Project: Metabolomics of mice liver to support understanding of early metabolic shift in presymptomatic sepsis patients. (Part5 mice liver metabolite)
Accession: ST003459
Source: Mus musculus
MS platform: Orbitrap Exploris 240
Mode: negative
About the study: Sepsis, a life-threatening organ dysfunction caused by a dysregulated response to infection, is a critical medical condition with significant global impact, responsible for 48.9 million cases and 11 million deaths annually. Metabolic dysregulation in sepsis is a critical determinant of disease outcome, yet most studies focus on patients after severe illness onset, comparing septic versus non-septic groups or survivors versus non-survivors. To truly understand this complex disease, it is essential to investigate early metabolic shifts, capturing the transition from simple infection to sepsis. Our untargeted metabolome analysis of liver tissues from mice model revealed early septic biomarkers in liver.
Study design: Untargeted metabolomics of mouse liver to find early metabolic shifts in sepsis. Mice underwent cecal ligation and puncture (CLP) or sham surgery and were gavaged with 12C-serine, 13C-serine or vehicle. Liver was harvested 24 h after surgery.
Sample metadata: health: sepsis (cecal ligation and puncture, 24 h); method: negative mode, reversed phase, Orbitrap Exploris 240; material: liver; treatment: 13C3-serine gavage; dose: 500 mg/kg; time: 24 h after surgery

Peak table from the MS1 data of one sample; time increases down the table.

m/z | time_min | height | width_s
173.926 | 5.49 | 1.2e5 | 8
133.907 | 5.49 | 9.9e4 | 10
289.934 | 5.49 | 4.7e4 | 8
115.921 | 5.49 | 3.6e4 | 7
332.964 | 5.50 | 1.1e5 | 4
330.022 | 5.50 | 1.0e5 | 4
199.007 | 5.50 | 4.9e4 | 5
286.177 | 5.50 | 4.3e4 | 3
112.040 | 5.50 | 3.6e4 | 5
296.987 | 5.52 | 2.0e5 | 4
263.026 | 5.52 | 1.4e5 | 3
272.125 | 5.52 | 1.3e5 | 3
298.984 | 5.52 | 1.3e5 | 4
309.013 | 5.52 | 1.2e5 | 4
431.038 | 5.52 | 1.1e5 | 4
188.941 | 5.52 | 1.0e5 | 7
255.044 | 5.52 | 9.2e4 | 3
334.961 | 5.52 | 9.1e4 | 4
360.177 | 5.52 | 8.3e4 | 3
548.133 | 5.52 | 8.1e4 | 3
638.917 | 5.52 | 7.5e4 | 4
229.937 | 5.52 | 7.2e4 | 7
434.980 | 5.52 | 6.6e4 | 4
175.942 | 5.52 | 6.0e4 | 9
301.989 | 5.52 | 5.6e4 | 3
157.931 | 5.52 | 4.8e4 | 9
319.994 | 5.52 | 4.0e4 | 5
191.020 | 5.52 | 3.8e4 | 7
334.096 | 5.52 | 3.7e4 | 3
465.954 | 5.52 | 3.6e4 | 3
442.173 | 5.53 | 2.0e5 | 3
528.189 | 5.53 | 1.9e5 | 3
363.050 | 5.53 | 1.8e5 | 4
513.162 | 5.53 | 1.8e5 | 3
513.129 | 5.53 | 1.7e5 | 3
436.135 | 5.53 | 1.7e5 | 3
321.001 | 5.53 | 1.6e5 | 3
326.060 | 5.53 | 1.6e5 | 3
463.983 | 5.53 | 1.5e5 | 4
386.040 | 5.53 | 1.5e5 | 4
376.011 | 5.53 | 1.4e5 | 3
279.057 | 5.53 | 1.3e5 | 3
447.176 | 5.53 | 1.3e5 | 3
488.178 | 5.53 | 1.3e5 | 3
331.030 | 5.53 | 1.3e5 | 3
359.055 | 5.53 | 1.3e5 | 3
315.049 | 5.53 | 1.2e5 | 4
154.089 | 5.53 | 1.1e5 | 3
304.079 | 5.53 | 9.7e4 | 3
457.146 | 5.53 | 9.7e4 | 3
480.145 | 5.53 | 9.6e4 | 3
171.116 | 5.53 | 9.5e4 | 3
130.023 | 5.53 | 9.4e4 | 3
390.150 | 5.53 | 9.2e4 | 3
591.106 | 5.53 | 8.6e4 | 3
335.043 | 5.53 | 8.4e4 | 3
262.018 | 5.53 | 7.9e4 | 3
316.057 | 5.53 | 7.8e4 | 3
325.014 | 5.53 | 7.4e4 | 3
401.065 | 5.53 | 7.0e4 | 3
240.109 | 5.53 | 6.9e4 | 3
461.158 | 5.53 | 6.8e4 | 3
305.989 | 5.53 | 6.6e4 | 3
302.080 | 5.53 | 6.3e4 | 3
766.040 | 5.53 | 6.2e4 | 3
306.028 | 5.53 | 6.1e4 | 3
143.952 | 5.53 | 5.9e4 | 6
185.947 | 5.53 | 5.8e4 | 7
309.984 | 5.53 | 5.5e4 | 3
429.978 | 5.53 | 5.3e4 | 3
272.048 | 5.53 | 5.2e4 | 3
322.998 | 5.53 | 5.1e4 | 3
508.009 | 5.53 | 4.6e4 | 3
473.988 | 5.53 | 4.5e4 | 3
391.037 | 5.53 | 4.5e4 | 3
465.983 | 5.53 | 4.3e4 | 3
378.007 | 5.53 | 4.3e4 | 3
316.017 | 5.53 | 3.9e4 | 5
290.057 | 5.53 | 3.4e4 | 3
385.032 | 5.54 | 1.7e5 | 5
357.226 | 5.54 | 1.5e5 | 3
316.038 | 5.54 | 1.4e5 | 3
386.005 | 5.54 | 9.1e4 | 3
375.977 | 5.54 | 7.3e4 | 4
112.988 | 5.54 | 3.8e4 | 9
320.173 | 5.55 | 9.0e4 | 3
550.111 | 5.56 | 1.8e5 | 3
504.105 | 5.56 | 1.1e5 | 2
426.089 | 5.56 | 1.1e5 | 2
371.266 | 5.56 | 9.0e4 | 3
434.122 | 5.56 | 4.9e4 | 3
254.976 | 5.57 | 1.8e5 | 3
301.970 | 5.57 | 1.7e5 | 3
117.056 | 5.57 | 1.7e5 | 3
318.010 | 5.57 | 1.5e5 | 2
312.951 | 5.57 | 1.4e5 | 3
367.961 | 5.57 | 1.4e5 | 3
355.000 | 5.57 | 1.4e5 | 3
377.989 | 5.57 | 1.4e5 | 3
290.934 | 5.57 | 1.1e5 | 3
147.045 | 5.57 | 9.0e4 | 3
306.999 | 5.57 | 8.8e4 | 3
253.968 | 5.57 | 7.6e4 | 3
280.041 | 5.57 | 7.2e4 | 3
630.866 | 5.57 | 7.2e4 | 3
326.992 | 5.57 | 7.0e4 | 3
351.005 | 5.57 | 6.9e4 | 3
256.973 | 5.57 | 6.6e4 | 3
261.978 | 5.57 | 6.3e4 | 4
301.933 | 5.57 | 5.9e4 | 3
426.930 | 5.57 | 5.2e4 | 3
325.985 | 5.57 | 4.6e4 | 3
297.978 | 5.57 | 4.5e4 | 3
358.977 | 5.57 | 4.4e4 | 3
103.920 | 5.57 | 4.3e4 | 14
332.992 | 5.57 | 4.0e4 | 3
376.981 | 5.58 | 2.0e5 | 3
288.937 | 5.58 | 1.9e5 | 4
455.932 | 5.58 | 1.3e5 | 3
300.963 | 5.58 | 1.2e5 | 3
143.935 | 5.58 | 1.1e5 | 18
299.936 | 5.58 | 1.0e5 | 3
321.972 | 5.58 | 8.2e4 | 3
422.987 | 5.58 | 8.0e4 | 3
324.914 | 5.58 | 7.3e4 | 3
366.953 | 5.58 | 6.7e4 | 4
251.949 | 5.58 | 6.5e4 | 3
421.928 | 5.58 | 5.8e4 | 3
326.911 | 5.58 | 5.7e4 | 3
457.933 | 5.58 | 4.1e4 | 3
353.020 | 5.58 | 3.8e4 | 3
244.947 | 5.58 | 3.5e4 | 3
311.943 | 5.58 | 3.5e4 | 3
382.006 | 5.59 | 7.2e4 | 2
158.908 | 5.59 | 5.7e4 | 16
172.830 | 5.60 | 9.9e4 | 45
174.829 | 5.60 | 4.2e4 | 56
141.913 | 5.60 | 4.0e4 | 33
286.177 | 5.61 | 1.1e5 | 3
248.904 | 5.61 | 8.5e4 | 56
179.936 | 5.61 | 5.5e4 | 21
641.377 | 5.61 | 3.9e4 | 3
163.941 | 5.63 | 7.6e4 | 36
258.146 | 5.63 | 5.3e4 | 3
146.935 | 5.63 | 3.7e4 | 23
366.131 | 5.64 | 1.2e5 | 3
231.871 | 5.64 | 9.9e4 | 56
201.124 | 5.64 | 8.1e4 | 3
453.787 | 5.64 | 5.6e4 | 45
288.157 | 5.65 | 6.5e4 | 3
293.114 | 5.66 | 2.0e5 | 3
388.173 | 5.67 | 1.1e5 | 3
267.074 | 5.67 | 9.0e4 | 3
187.109 | 5.68 | 6.9e4 | 3
141.868 | 5.68 | 5.0e4 | 31
265.851 | 5.69 | 6.4e4 | 35
316.037 | 5.69 | 3.9e4 | 3
465.787 | 5.71 | 8.2e4 | 34
209.834 | 5.72 | 1.5e5 | 13
129.867 | 5.72 | 1.3e5 | 13
201.889 | 5.72 | 1.1e5 | 12
228.846 | 5.72 | 1.1e5 | 12
511.793 | 5.72 | 9.8e4 | 39
119.908 | 5.72 | 8.9e4 | 6
252.916 | 5.72 | 7.2e4 | 12
199.805 | 5.72 | 6.8e4 | 19
230.843 | 5.72 | 6.7e4 | 12
165.844 | 5.72 | 6.2e4 | 12
656.715 | 5.72 | 6.2e4 | 12
240.872 | 5.72 | 5.4e4 | 12
163.897 | 5.72 | 4.8e4 | 7
285.853 | 5.72 | 4.7e4 | 12
265.890 | 5.72 | 4.1e4 | 6
496.790 | 5.72 | 3.8e4 | 38
921.966 | 5.72 | 3.6e4 | 3
275.919 | 5.72 | 3.5e4 | 12
142.914 | 5.72 | 3.5e4 | 8
221.842 | 5.73 | 1.8e5 | 33
91.912 | 5.73 | 6.6e4 | 45
275.880 | 5.73 | 5.6e4 | 57
242.887 | 5.73 | 4.4e4 | 12
246.965 | 5.73 | 3.9e4 | 13
346.162 | 5.73 | 3.7e4 | 3
197.808 | 5.74 | 1.4e5 | 29
185.884 | 5.74 | 4.4e4 | 51
143.884 | 5.74 | 3.5e4 | 28
197.902 | 5.75 | 2.2e5 | 34
163.847 | 5.75 | 2.1e5 | 12
161.850 | 5.75 | 2.0e5 | 12
219.863 | 5.75 | 1.4e5 | 12
238.875 | 5.75 | 1.2e5 | 12
213.915 | 5.75 | 1.2e5 | 12
195.811 | 5.75 | 1.2e5 | 25
148.879 | 5.75 | 1.0e5 | 14
187.873 | 5.75 | 1.0e5 | 12
293.885 | 5.75 | 9.3e4 | 12
213.873 | 5.75 | 8.9e4 | 12
199.899 | 5.75 | 8.1e4 | 13
203.886 | 5.75 | 8.1e4 | 12
223.902 | 5.75 | 8.0e4 | 13
